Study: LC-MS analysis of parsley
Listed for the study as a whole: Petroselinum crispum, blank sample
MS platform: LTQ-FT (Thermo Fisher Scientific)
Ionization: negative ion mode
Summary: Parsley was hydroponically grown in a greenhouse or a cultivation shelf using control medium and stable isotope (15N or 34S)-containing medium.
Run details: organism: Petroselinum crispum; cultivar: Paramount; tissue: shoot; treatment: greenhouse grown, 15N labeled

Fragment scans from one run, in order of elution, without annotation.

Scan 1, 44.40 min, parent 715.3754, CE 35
315.290 9
377.442 34
521.384 9
538.321 4
539.369 70
579.408 5
635.455 5
653.319 7
671.368 7
679.337 5
696.504 11
697.382 100

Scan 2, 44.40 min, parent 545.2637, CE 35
511.359 5
527.288 100

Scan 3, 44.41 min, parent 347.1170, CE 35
155.072 19
205.140 11
223.217 5
259.156 59
267.130 100
303.141 43
329.061 19

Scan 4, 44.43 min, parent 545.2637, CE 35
511.386 5
527.242 100

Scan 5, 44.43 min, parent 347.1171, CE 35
155.183 25
205.179 14
223.048 6
259.085 78
267.168 100
302.972 53
329.177 19

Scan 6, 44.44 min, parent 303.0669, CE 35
243.067 100
244.059 11
259.109 66
261.170 5

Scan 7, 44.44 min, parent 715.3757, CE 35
315.340 5
377.339 29
521.335 8
538.673 13
539.382 74
579.248 4
635.394 7
653.396 8
655.394 5
671.237 8
679.390 5
696.493 8
697.457 100

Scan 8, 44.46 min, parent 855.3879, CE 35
357.358 8
518.874 6
519.509 14
677.317 5
681.285 44
695.407 7
797.375 5
821.318 5
838.415 7
839.376 100

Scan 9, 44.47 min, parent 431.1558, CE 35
181.072 6
233.083 12
241.247 12
263.228 6
269.222 100
281.032 19
287.351 9
291.301 10
298.053 17
311.099 52
340.973 27
365.046 17
368.242 16
370.291 36
371.212 14
385.276 12
387.310 29
388.307 7
403.348 12
412.488 19
413.391 14
416.389 24

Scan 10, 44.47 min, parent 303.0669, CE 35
242.233 6
243.102 100
244.066 9
259.084 63

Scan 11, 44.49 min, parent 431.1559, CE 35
137.084 4
169.173 4
191.077 8
251.177 8
269.092 100
291.095 7
296.974 4
298.306 8
311.174 30
345.233 18
360.360 5
371.273 4
387.195 35
398.850 4
402.955 15
413.259 9
416.366 8
425.946 7

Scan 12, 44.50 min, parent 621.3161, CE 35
240.953 8
283.330 6
284.064 73
285.054 83
309.108 12
399.083 11
471.000 4
489.103 46
499.160 9
561.138 75
579.208 100
603.322 14

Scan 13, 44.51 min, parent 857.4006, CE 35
357.343 9
501.306 5
519.464 18
579.361 4
663.321 4
677.266 6
681.301 47
695.437 6
795.186 4
797.459 7
838.752 13
839.390 100

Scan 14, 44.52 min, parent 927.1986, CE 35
295.106 6
348.248 8
443.130 27
525.161 24
617.141 8
645.501 8
674.371 9
688.359 11
707.156 14
743.515 11
747.433 9
751.493 24
765.434 100
769.730 13
831.213 7
841.398 18
859.204 21
883.185 8
909.000 15
912.488 14

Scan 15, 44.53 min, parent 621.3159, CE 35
283.313 7
284.040 54
285.049 71
309.121 11
399.199 9
489.201 37
499.279 8
561.216 68
579.180 100
603.235 15

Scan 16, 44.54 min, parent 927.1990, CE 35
387.445 23
448.190 29
547.638 57
568.919 24
601.190 26
609.409 22
617.254 29
617.886 60
631.487 43
681.218 51
715.595 23
747.542 39
751.203 42
755.231 24
765.290 84
797.546 39
811.017 42
839.503 30
867.353 94
891.065 34
896.957 22
909.468 100

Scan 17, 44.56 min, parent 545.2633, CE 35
310.982 7
500.883 7
503.183 5
512.320 5
528.288 100
529.267 38

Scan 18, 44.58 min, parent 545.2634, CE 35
310.901 8
371.268 4
385.230 4
501.087 6
503.274 5
512.364 4
528.330 100
529.373 38

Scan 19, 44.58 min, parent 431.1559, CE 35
161.173 34
251.152 25
269.161 55
270.213 49
298.216 24
312.036 46
327.964 14
341.918 38
343.333 43
354.384 42
371.206 100
373.796 9
377.425 17
388.273 13
397.429 33
400.286 21
405.014 15
414.422 40

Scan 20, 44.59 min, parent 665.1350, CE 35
471.342 8
487.372 9
488.306 26
489.386 100
503.402 8
506.332 5
605.291 9
616.559 4
619.333 24
620.568 9
621.357 17
646.382 17
647.391 32

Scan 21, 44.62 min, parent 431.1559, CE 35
160.917 74
213.228 27
235.139 25
251.197 25
256.190 46
257.280 27
270.078 87
298.093 66
312.108 81
337.210 42
345.267 30
367.436 23
371.223 27
372.905 79
385.345 42
386.059 78
387.848 85
389.413 79
401.268 35
405.065 100
413.350 30

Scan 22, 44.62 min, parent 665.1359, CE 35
471.502 6
487.293 12
488.306 45
489.439 100
503.319 4
603.296 15
604.335 4
605.258 11
618.196 4
619.271 36
619.981 6
621.237 29
646.409 18
647.321 34

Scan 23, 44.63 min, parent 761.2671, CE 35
399.098 10
417.239 9
435.143 6
535.250 5
552.994 100
563.219 5
581.344 6
585.312 10
597.164 18
598.529 11
599.317 43
603.072 7
641.251 9
643.295 7
685.191 4
699.157 10
701.455 15
714.901 5
717.279 10
725.287 28
742.646 9
743.344 21

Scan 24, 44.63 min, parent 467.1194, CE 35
285.228 14
286.226 25
303.146 45
304.276 100
305.357 17
328.329 6
335.265 7
421.231 24
448.308 53
449.328 10

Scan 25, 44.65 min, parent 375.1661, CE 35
161.113 8
178.953 4
203.023 6
213.042 6
250.900 5
311.078 6
327.079 8
329.225 100
345.286 9
356.086 4
357.386 22

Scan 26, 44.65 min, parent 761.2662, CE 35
399.099 4
417.210 11
419.257 6
537.081 5
553.117 100
555.601 6
563.073 6
581.293 7
597.320 13
598.302 7
599.297 27
603.290 6
643.229 4
701.153 10
713.159 6
714.341 9
715.207 6
717.270 14
725.325 38
729.251 9
730.865 6
743.321 27

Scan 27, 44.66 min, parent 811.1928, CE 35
767.135 100

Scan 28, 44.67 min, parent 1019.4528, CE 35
843.343 100

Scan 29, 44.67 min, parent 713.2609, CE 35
375.410 4
536.442 8
537.479 17
651.215 6
652.416 5
653.319 12
662.406 8
663.201 22
669.200 5
677.284 8
680.166 12
681.202 54
683.174 9
694.318 28
695.230 100

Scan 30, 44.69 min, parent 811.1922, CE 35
767.128 100

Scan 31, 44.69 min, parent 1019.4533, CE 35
843.448 100
1001.396 5

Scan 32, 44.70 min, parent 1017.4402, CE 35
841.426 100

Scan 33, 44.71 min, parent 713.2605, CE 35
536.383 8
537.421 11
651.290 5
652.386 5
653.366 15
663.325 23
669.283 6
676.573 4
677.316 7
680.434 17
681.238 44
683.299 9
694.405 31
695.238 100

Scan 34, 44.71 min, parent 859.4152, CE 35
359.400 9
503.417 8
520.406 4
521.372 24
679.401 5
682.471 8
683.395 50
697.537 6
797.406 5
799.381 6
815.362 6
823.244 8
829.256 7
840.727 31
841.403 100

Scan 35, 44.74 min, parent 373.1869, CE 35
157.093 7
169.009 16
176.123 8
179.041 27
192.856 21
225.224 14
228.163 7
257.308 17
267.119 10
283.048 10
285.174 16
291.074 9
299.028 14
311.324 9
313.199 100
319.119 11
329.321 19
337.134 14
343.248 50
345.178 11
355.225 53
357.957 19

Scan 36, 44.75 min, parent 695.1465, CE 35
269.185 4
357.425 4
501.482 4
519.382 39
563.180 9
635.382 6
650.407 13
651.254 100
659.282 5
676.547 8
677.439 38

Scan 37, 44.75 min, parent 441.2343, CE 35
162.076 14
193.157 12
217.205 11
219.207 8
233.263 14
251.193 7
275.044 18
277.075 7
279.315 14
295.230 14
307.235 12
308.240 24
321.316 70
327.109 8
337.150 10
353.153 46
368.953 10
383.244 11
395.266 100
397.186 65
410.461 14
423.192 20

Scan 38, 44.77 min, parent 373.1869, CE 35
178.958 8
183.047 8
193.109 21
207.177 6
221.127 10
223.119 10
236.963 8
285.180 22
299.096 19
305.144 9
307.315 6
313.279 100
319.309 10
325.015 18
327.340 9
329.211 64
337.173 27
343.130 83
345.198 16
355.313 63
358.038 21
371.388 6

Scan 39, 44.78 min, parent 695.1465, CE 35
519.300 12
651.134 100
677.411 13

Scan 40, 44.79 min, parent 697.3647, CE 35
359.387 9
503.453 6
519.462 6
520.327 11
521.399 35
617.516 7
635.223 4
637.322 14
653.192 20
661.398 4
667.322 6
678.536 36
679.364 100

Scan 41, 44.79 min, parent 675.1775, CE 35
440.140 7
476.694 10
488.159 9
495.078 7
512.162 23
513.285 30
514.142 16
549.596 7
564.209 7
569.922 10
586.460 30
592.448 7
596.560 10
615.146 36
616.326 22
630.155 8
631.165 9
632.249 22
639.265 7
643.419 8
657.758 100
658.659 7

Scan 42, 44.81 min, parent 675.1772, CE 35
234.148 17
343.753 18
345.374 32
407.237 20
499.287 27
516.326 17
553.342 45
556.347 19
566.636 33
585.173 25
586.349 23
587.287 23
588.067 29
590.499 37
600.004 26
615.703 28
616.370 100
622.590 20
629.871 21
632.343 48
657.553 79
658.421 71

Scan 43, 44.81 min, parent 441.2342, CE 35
149.127 8
163.105 10
199.164 5
237.188 19
240.924 9
279.089 34
293.038 6
308.248 10
309.302 16
321.228 53
322.329 6
325.077 5
339.115 19
353.204 7
362.955 9
365.383 17
369.139 16
381.375 7
383.169 9
395.162 100
407.138 11
409.376 8

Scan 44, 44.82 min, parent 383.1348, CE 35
164.018 26
179.093 100

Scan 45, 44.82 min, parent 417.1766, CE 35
161.071 26
178.906 29
221.089 16
237.217 24
241.102 100
284.809 14
300.227 22
303.241 82
316.356 26
357.192 26
373.237 84

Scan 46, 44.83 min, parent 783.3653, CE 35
739.434 100

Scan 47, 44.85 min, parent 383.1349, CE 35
164.099 28
179.109 100
365.241 4

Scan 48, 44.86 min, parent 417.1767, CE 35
151.874 91
241.110 67
243.130 20
253.281 32
285.049 47
357.390 14
373.190 100
381.247 63
390.375 12
399.216 90
401.067 37

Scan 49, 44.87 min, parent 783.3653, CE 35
739.393 100

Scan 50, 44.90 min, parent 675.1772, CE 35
254.978 11
270.957 13
285.182 20
299.244 14
318.990 15
353.275 15
411.091 14
417.038 39
448.277 14
479.550 17
513.139 26
515.249 20
545.129 20
583.428 16
591.080 21
601.714 9
615.103 20
633.308 32
643.240 13
645.215 34
658.256 65
659.341 100

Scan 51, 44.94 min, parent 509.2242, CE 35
329.294 14
347.277 49
463.240 100
490.667 5
491.304 22

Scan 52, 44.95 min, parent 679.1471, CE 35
367.060 5
407.103 6
503.297 11
513.114 8
517.312 7
555.994 5
563.136 100
603.246 11
625.340 4
633.144 4
635.202 30
647.214 7
660.161 8
661.361 20

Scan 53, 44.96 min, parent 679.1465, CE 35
299.229 4
444.969 4
503.281 17
517.043 4
563.175 100
603.315 5
605.411 4
634.739 9
635.376 12
646.439 8
647.275 11
660.362 9
661.360 9

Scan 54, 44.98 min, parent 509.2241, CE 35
347.299 13
463.270 100
491.322 7

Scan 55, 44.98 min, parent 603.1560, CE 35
173.102 7
270.998 5
315.199 11
399.229 6
403.193 34
417.104 31
429.252 89
447.250 77
457.354 5
471.148 6
557.239 22
559.334 100
585.317 21

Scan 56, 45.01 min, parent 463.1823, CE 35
149.002 14
160.916 5
174.995 5
191.051 7
193.059 64
233.086 4
235.053 24
293.083 9
300.094 21
301.120 100
331.197 24
337.190 17
403.183 4
445.213 9

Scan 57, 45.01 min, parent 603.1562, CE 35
173.096 11
271.091 10
315.042 16
399.154 11
403.207 36
417.226 28
429.168 100
447.236 83
471.375 8
557.304 31
559.188 96
561.224 4
585.434 21

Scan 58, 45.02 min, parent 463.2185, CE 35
148.998 17
156.963 6
161.008 6
173.056 7
175.023 9
179.043 4
191.084 15
193.102 92
233.147 6
235.074 42
293.168 16
300.190 23
301.056 100
331.188 30
337.211 29
403.133 11
445.307 15

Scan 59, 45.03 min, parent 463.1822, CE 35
148.937 13
157.037 6
160.977 7
173.022 9
175.008 16
191.122 14
193.082 100
235.040 57
293.141 10
300.268 35
301.155 87
331.259 35
337.177 33
342.217 5
403.289 10
445.166 22

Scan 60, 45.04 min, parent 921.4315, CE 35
373.166 5
399.259 12
533.366 8
547.488 11
563.143 16
581.357 9
582.898 15
583.595 8
600.615 8
679.031 7
727.232 13
741.534 9
745.447 100
759.642 14
775.371 7
781.529 10
782.997 5
797.417 9
803.254 5
825.276 7
903.512 32
906.271 9
